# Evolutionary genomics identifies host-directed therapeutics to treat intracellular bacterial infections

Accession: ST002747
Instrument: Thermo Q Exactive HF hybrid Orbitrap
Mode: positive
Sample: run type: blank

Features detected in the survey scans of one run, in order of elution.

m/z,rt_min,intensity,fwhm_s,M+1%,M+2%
413.761,1.60,2.4e5,14,-,-
171.959,1.60,2.1e5,11,-,-
178.949,1.60,1.7e5,12,-,-
184.933,1.60,1.6e5,11,-,-
227.139,1.60,1.4e5,5,-,-
207.017,1.60,1.1e5,8,-,-
237.169,1.60,1.1e5,3,-,-
447.818,1.60,8.3e4,4,-,-
110.522,1.61,1.3e6,2,-,-
449.814,1.61,3.8e5,12,-,-
208.154,1.61,2.9e5,8,-,-
312.854,1.61,2.1e5,14,-,-
345.847,1.61,1.7e5,17,-,-
214.986,1.61,1.6e5,6,-,-
415.759,1.61,1.5e5,15,-,-
167.982,1.61,1.2e5,10,-,-
196.183,1.61,1.2e5,4,-,-
149.060,1.61,1.1e5,5,-,-
506.750,1.61,1.0e5,2,-,-
113.107,1.61,9.9e4,6,-,-
337.120,1.61,8.9e4,4,-,-
76.039,1.61,8.2e4,6,-,-
116.082,1.62,5.7e5,22,-,-
310.855,1.62,3.6e5,17,-,-
127.069,1.62,2.1e5,16,-,-
230.084,1.62,1.8e5,20,-,-
147.952,1.62,1.2e5,16,-,-
115.979,1.62,1.2e5,4,-,-
272.258,1.62,1.0e5,5,-,-
89.071,1.62,9.8e4,3,-,-
98.984,1.62,9.6e4,3,-,-
104.071,1.62,2.8e5,4,-,-
98.962,1.62,2.8e5,29,-,-
88.051,1.62,2.2e5,12,-,-
180.994,1.62,1.2e5,13,-,-
182.972,1.63,2.5e5,4,-,-
408.787,1.63,1.7e5,19,-,-
333.913,1.63,1.6e5,2,-,-
411.819,1.63,9.4e4,4,-,-
77.039,1.63,2.8e5,3,-,-
88.932,1.63,1.3e5,16,-,-
87.004,1.63,1.3e5,7,-,-
136.112,1.63,1.1e5,8,-,-
160.023,1.63,1.1e5,10,-,-
96.961,1.64,2.4e5,7,-,-
128.107,1.64,2.0e5,25,-,-
72.056,1.64,1.2e5,16,-,-
97.076,1.64,1.2e5,4,-,-
213.087,1.64,9.4e4,5,-,-
182.291,1.64,8.4e4,4,-,-
242.284,1.65,1.7e5,11,-,-
99.969,1.65,1.3e5,5,-,-
210.134,1.65,1.3e5,2,-,-
226.180,1.65,1.2e5,4,-,-
241.998,1.65,1.1e5,7,-,-
84.064,1.65,1.3e5,4,-,-
357.877,1.65,1.0e5,6,-,-
318.300,1.66,1.6e5,3,-,-
155.990,1.66,1.3e5,5,-,-
194.118,1.66,1.1e5,5,-,-
294.862,1.66,8.3e4,4,-,-
110.522,1.67,1.1e6,2,-,-
190.967,1.67,2.2e5,17,-,-
211.988,1.67,1.7e5,7,-,-
90.008,1.67,1.4e5,4,-,-
355.932,1.67,1.1e5,5,-,-
199.917,1.67,1.0e5,6,-,-
115.095,1.67,9.1e4,7,-,-
76.039,1.67,8.5e4,5,-,-
235.154,1.67,8.4e4,2,-,-
144.989,1.68,2.6e5,13,-,-
213.153,1.68,2.2e5,7,-,-
437.814,1.68,1.9e5,2,-,-
118.061,1.68,1.7e5,5,-,-
197.127,1.68,1.5e5,7,-,-
157.006,1.68,1.5e5,10,-,-
170.117,1.68,1.3e5,2,-,-
196.119,1.68,1.2e5,75,-,-
214.035,1.68,1.1e5,4,-,-
80.049,1.68,1.5e6,19,-,-
182.977,1.68,6.9e5,6,-,-
88.509,1.68,1.6e5,15,-,-
228.232,1.68,1.0e5,5,-,-
434.821,1.68,8.4e4,4,-,-
110.522,1.69,1.1e6,2,-,-
183.032,1.69,2.2e5,13,-,-
149.060,1.69,1.3e5,4,-,-
72.044,1.69,1.2e5,11,-,-
130.533,1.69,1.2e5,11,-,-
191.154,1.70,9.7e5,10,14,-
182.976,1.70,7.3e5,17,-,-
240.180,1.70,3.7e5,6,-,-
217.105,1.70,2.6e5,5,-,-
132.531,1.70,1.5e5,7,-,-
204.991,1.70,1.3e5,6,-,-
153.999,1.70,1.3e5,14,-,-
178.990,1.70,1.2e5,11,-,-
261.980,1.70,1.1e5,7,-,-
167.107,1.70,1.0e5,6,-,-
407.910,1.70,9.5e4,3,-,-
141.066,1.70,3.2e5,7,-,-
214.145,1.70,1.6e5,8,-,-
212.136,1.70,8.8e4,4,-,-
256.027,1.71,2.9e5,4,-,-
196.155,1.71,1.8e5,9,-,-
199.001,1.71,1.4e5,13,-,-
197.167,1.71,1.2e5,34,-,-
411.819,1.71,9.8e4,4,-,-
139.053,1.72,1.7e5,2,-,-
89.940,1.72,1.3e5,2,-,-
186.930,1.72,1.2e5,13,-,-
144.138,1.72,1.1e5,3,-,-
432.822,1.72,9.7e4,4,-,-
214.077,1.72,4.2e5,5,-,-
77.039,1.73,3.0e5,5,-,-
216.095,1.73,2.9e5,11,-,-
214.108,1.74,1.3e5,4,-,-
169.126,1.74,1.3e5,5,-,-
75.055,1.74,1.4e5,7,-,-
287.898,1.74,1.2e5,6,-,-
172.153,1.74,1.1e5,13,-,-
406.826,1.74,1.0e5,2,-,-
337.121,1.74,8.4e4,4,-,-
93.045,1.75,3.7e5,6,-,-
183.010,1.75,3.1e5,6,-,-
196.156,1.75,1.6e5,7,-,-
184.933,1.75,1.5e5,7,-,-
304.902,1.75,1.2e5,4,-,-
115.075,1.75,1.1e5,8,-,-
111.023,1.75,1.1e5,5,-,-
235.154,1.75,8.8e4,3,-,-
83.060,1.76,1.4e6,6,-,-
60.045,1.76,1.1e6,37,-,-
110.522,1.76,9.8e5,4,-,-
182.941,1.76,2.3e5,9,-,-
139.993,1.76,1.3e5,5,-,-
385.379,1.76,1.2e5,7,-,-
115.979,1.76,8.3e4,8,-,-
178.107,1.76,8.2e4,3,-,-
183.985,1.76,7.4e5,4,-,-
87.055,1.76,4.1e5,4,-,-
182.999,1.76,2.4e5,8,-,-
100.932,1.76,2.3e5,9,-,-
333.913,1.76,1.5e5,6,-,-
90.008,1.76,1.4e5,4,-,-
230.005,1.76,1.4e5,6,-,-
253.179,1.76,1.4e5,2,-,-
178.949,1.76,1.3e5,2,-,-
227.139,1.76,9.9e4,2,-,-
404.816,1.77,4.8e5,5,-,-
152.128,1.77,2.3e5,6,-,-
128.071,1.77,1.4e5,11,-,-
287.879,1.77,1.3e5,4,-,-
223.054,1.77,1.2e5,6,-,-
232.114,1.77,1.0e5,4,-,-
124.039,1.77,1.0e5,10,-,-
77.039,1.78,2.9e5,4,-,-
565.566,1.78,1.5e5,21,-,-
72.044,1.78,1.4e5,18,-,-
112.520,1.78,1.4e5,9,-,-
130.169,1.78,1.1e5,6,-,-
100.957,1.78,9.4e4,7,-,-
252.181,1.78,8.6e4,4,-,-
290.269,1.78,7.9e5,15,20,-
116.071,1.78,7.0e5,14,-,-
206.102,1.78,2.7e5,3,-,-
149.071,1.78,1.9e5,7,-,-
355.933,1.78,1.2e5,24,-,-
98.984,1.78,1.1e5,5,-,-
211.988,1.78,1.1e5,6,-,-
93.074,1.79,5.9e5,79,-,-
91.505,1.79,1.3e5,2,-,-
333.881,1.79,1.1e5,6,-,-
218.154,1.79,1.1e5,8,-,-
170.027,1.79,9.3e4,8,-,-
221.994,1.80,1.3e5,6,-,-
112.967,1.80,1.2e5,8,-,-
174.112,1.80,1.0e5,3,-,-
335.876,1.80,7.3e5,15,-,-
276.896,1.80,3.8e5,15,-,-
337.874,1.80,2.8e5,6,-,-
108.081,1.80,2.3e5,22,-,-
327.845,1.80,1.2e5,21,-,-
231.123,1.80,1.2e5,8,-,-
84.064,1.80,9.5e4,7,-,-
300.201,1.81,1.3e6,5,17,-
110.522,1.81,9.6e5,2,-,-
297.917,1.81,6.1e5,6,-,-
130.163,1.81,3.9e5,5,-,-
289.883,1.81,3.4e5,8,-,-
283.175,1.81,3.1e5,3,-,-
258.886,1.81,3.0e5,19,-,-
111.522,1.81,2.9e5,2,-,-
364.896,1.81,2.7e5,14,-,-
144.989,1.81,2.3e5,11,-,-
196.180,1.81,2.2e5,7,-,-
347.906,1.81,2.0e5,8,-,-
153.011,1.81,1.9e5,13,-,-
191.128,1.81,1.6e5,14,-,-
356.279,1.81,1.5e5,13,-,-
90.008,1.81,1.5e5,2,-,-
241.998,1.81,1.4e5,3,-,-
343.924,1.81,1.1e5,3,-,-
363.790,1.81,1.1e5,3,-,-
157.170,1.82,3.3e5,9,-,-
118.967,1.82,9.3e4,5,-,-
149.117,1.82,2.7e5,6,-,-
199.986,1.82,2.1e5,4,-,-
214.148,1.82,1.5e5,25,-,-
114.956,1.82,1.5e5,1,-,-
130.187,1.82,1.4e5,4,-,-
111.092,1.82,1.3e5,16,-,-
185.092,1.82,1.1e5,7,-,-
298.916,1.83,1.9e5,6,-,-
315.906,1.83,1.2e5,19,-,-
180.102,1.83,9.4e4,17,-,-
101.107,1.83,9.0e4,7,-,-
114.091,1.84,1.2e6,27,-,-
148.977,1.84,3.5e5,13,-,-
143.107,1.84,1.9e5,8,-,-
115.075,1.84,1.0e5,2,-,-
199.923,1.84,9.4e4,5,-,-
87.004,1.84,1.0e5,6,-,-
118.062,1.84,9.2e4,6,-,-
176.959,1.85,8.1e5,26,-,-
275.876,1.85,4.6e5,25,-,-
345.905,1.85,1.7e5,12,-,-
214.070,1.85,1.4e5,4,-,-
182.969,1.85,1.1e5,4,-,-
160.023,1.85,9.1e4,4,-,-
130.966,1.86,1.6e6,27,-,-
344.228,1.86,7.1e5,4,-,-
160.949,1.86,3.6e5,25,-,-
153.982,1.86,2.5e5,27,-,-
199.964,1.86,2.2e5,4,-,-
202.973,1.86,1.9e5,26,-,-
150.085,1.86,1.6e5,4,-,-
395.893,1.86,1.5e5,14,-,-
142.984,1.86,1.2e5,9,-,-
173.956,1.86,1.2e5,6,-,-
170.981,1.86,1.2e5,21,-,-
149.060,1.86,1.1e5,6,-,-
282.191,1.86,1.1e5,6,-,-
200.027,1.86,1.1e5,4,-,-
77.039,1.86,3.5e5,6,-,-
214.031,1.86,1.8e5,22,-,-
199.967,1.87,1.8e5,4,-,-
139.992,1.87,1.0e5,5,-,-
110.522,1.88,9.3e5,6,-,-
145.097,1.88,1.1e5,4,-,-
232.114,1.88,9.0e4,5,-,-
612.799,1.89,2.0e5,9,-,-
156.953,1.89,1.9e5,11,-,-
214.033,1.89,1.7e5,25,-,-
218.981,1.89,1.2e5,22,-,-
157.952,1.89,1.2e5,9,-,-
184.018,1.89,1.0e5,3,-,-
234.134,1.89,9.4e4,4,-,-
99.014,1.89,3.7e5,7,-,-
641.818,1.89,1.3e5,23,-,-
114.956,1.89,1.0e5,7,-,-
352.867,1.90,4.2e5,26,-,-
196.159,1.90,2.0e5,10,-,-
393.893,1.90,2.0e5,7,-,-
144.975,1.90,1.9e5,11,-,-
167.982,1.90,1.3e5,29,-,-
60.081,1.90,9.5e4,5,-,-
76.039,1.90,8.9e4,6,-,-
112.520,1.90,8.4e4,4,-,-
243.002,1.91,1.4e6,13,-,-
198.978,1.91,1.0e6,26,-,-
388.254,1.91,5.9e5,2,-,-
244.998,1.91,4.7e5,26,-,-
205.968,1.91,3.8e5,25,-,-
357.929,1.91,3.6e5,11,-,-
314.907,1.91,3.5e5,26,-,-
180.022,1.91,2.9e5,2,-,-
420.912,1.91,2.8e5,24,-,-
354.864,1.91,1.7e5,13,-,-
169.998,1.91,1.6e5,18,-,-
147.977,1.91,1.2e5,15,-,-
466.804,1.91,9.9e4,6,-,-
130.187,1.91,2.6e5,4,-,-
130.150,1.91,2.2e5,6,-,-
107.967,1.91,1.6e5,2,-,-
379.885,1.91,1.2e5,13,-,-
124.059,1.91,1.1e5,15,-,-
196.220,1.91,1.1e5,16,-,-
189.997,1.91,9.7e4,3,-,-
167.107,1.91,8.1e4,5,-,-
214.105,1.92,2.2e5,8,-,-
128.971,1.92,1.4e5,25,-,-
235.154,1.92,8.6e4,6,-,-
173.101,1.93,1.5e5,6,-,-
160.023,1.93,1.0e5,4,-,-
84.064,1.93,9.9e4,3,-,-
99.092,1.93,9.4e4,3,-,-
187.999,1.93,1.6e5,5,-,-
223.054,1.93,1.2e5,4,-,-
360.900,1.93,1.1e5,11,-,-
302.305,1.94,2.3e5,15,-,-
217.107,1.94,1.4e5,2,-,-
339.345,1.94,1.3e5,20,-,-
186.185,1.94,1.2e5,13,-,-
422.912,1.94,1.1e5,7,-,-
206.139,1.95,1.8e5,6,-,-
306.874,1.95,1.1e5,9,-,-
288.891,1.95,9.0e4,3,-,-
110.522,1.95,6.9e5,2,-,-
432.280,1.95,6.7e5,4,-,-
131.156,1.95,5.1e5,9,-,-
242.005,1.95,4.0e5,6,-,-
239.006,1.95,3.3e5,26,-,-
199.964,1.95,2.1e5,21,-,-
142.086,1.95,1.6e5,12,-,-
209.946,1.95,1.3e5,4,-,-
118.068,1.95,1.2e5,3,-,-
184.018,1.95,1.1e5,13,-,-
113.107,1.95,8.5e4,7,-,-
89.071,1.95,8.4e4,18,-,-
139.984,1.96,1.3e5,4,-,-
145.014,1.96,8.7e4,6,-,-
214.148,1.97,1.7e5,8,-,-
162.945,1.97,1.7e5,23,-,-
111.522,1.97,1.5e5,4,-,-
221.994,1.97,9.9e4,10,-,-
195.009,1.97,3.4e5,26,-,-
240.005,1.97,2.0e5,12,-,-
403.922,1.97,2.0e5,6,-,-
325.848,1.97,1.9e5,14,-,-
144.988,1.97,1.9e5,3,-,-
317.904,1.97,1.8e5,5,-,-
196.017,1.97,1.3e5,19,-,-
211.988,1.97,1.2e5,4,-,-
600.822,1.97,1.1e5,3,-,-
227.015,1.97,1.1e5,8,-,-
361.898,1.97,9.7e4,4,-,-
464.863,1.97,9.6e4,6,-,-
275.889,1.97,8.2e4,3,-,-
362.895,1.98,6.9e5,26,-,-
130.154,1.98,6.6e5,2,-,-
217.986,1.98,4.5e5,27,-,-
204.975,1.98,1.1e5,3,-,-
232.114,1.98,1.1e5,28,-,-
432.889,1.98,1.0e5,17,-,-
565.566,1.98,9.9e4,3,-,-
200.972,1.99,2.3e5,17,-,-
196.179,1.99,2.1e5,6,-,-
148.097,1.99,1.9e5,17,-,-
614.798,1.99,1.6e5,16,-,-
96.961,1.99,1.5e5,9,-,-
228.232,1.99,1.1e5,14,-,-
198.983,1.99,1.1e5,15,-,-
211.096,1.99,1.0e5,2,-,-
183.001,1.99,9.7e4,3,-,-
199.169,1.99,9.1e4,4,-,-
98.984,1.99,8.1e4,4,-,-
214.101,2.00,3.4e5,6,-,-
160.097,2.00,2.6e5,5,-,-
476.306,2.00,3.5e5,5,-,-
100.957,2.00,9.6e4,19,-,-
343.924,2.00,8.5e4,5,-,-
110.522,2.01,7.9e5,3,-,-
77.039,2.01,2.8e5,4,-,-
214.077,2.02,5.1e5,25,-,-
108.518,2.02,1.3e5,17,-,-
160.973,2.02,1.1e5,9,-,-
155.154,2.02,1.4e5,10,-,-
170.027,2.02,9.1e4,6,-,-
134.081,2.03,4.8e5,2,-,-
142.991,2.03,4.2e5,3,-,-
216.196,2.03,1.2e5,9,-,-
112.520,2.03,1.2e5,10,-,-
293.887,2.03,1.1e5,24,-,-
87.092,2.03,8.7e4,14,-,-
84.081,2.04,7.7e5,4,-,-
110.522,2.04,7.1e5,3,-,-
200.201,2.04,9.0e4,9,-,-
331.916,2.04,8.7e4,7,-,-
214.109,2.04,1.7e5,5,-,-
149.940,2.04,1.1e5,41,-,-
138.992,2.04,9.4e4,9,-,-
142.984,2.04,8.1e4,12,-,-
135.102,2.05,9.9e5,54,9,-
142.991,2.05,4.8e5,5,-,-
144.989,2.05,2.0e5,13,-,-
97.076,2.05,1.1e5,9,-,-
72.056,2.05,1.1e5,15,-,-
405.922,2.05,1.0e5,5,-,-
142.987,2.05,9.6e4,12,-,-
253.180,2.05,9.3e4,8,-,-
249.185,2.05,9.1e4,15,-,-
196.155,2.05,9.1e4,3,-,-
234.134,2.05,8.5e4,9,-,-
252.181,2.05,8.5e4,6,-,-
134.081,2.06,8.4e5,6,-,-
129.139,2.06,6.3e5,7,-,-
106.086,2.06,3.6e5,5,-,-
182.976,2.06,3.6e5,7,-,-
520.332,2.06,2.0e5,5,-,-
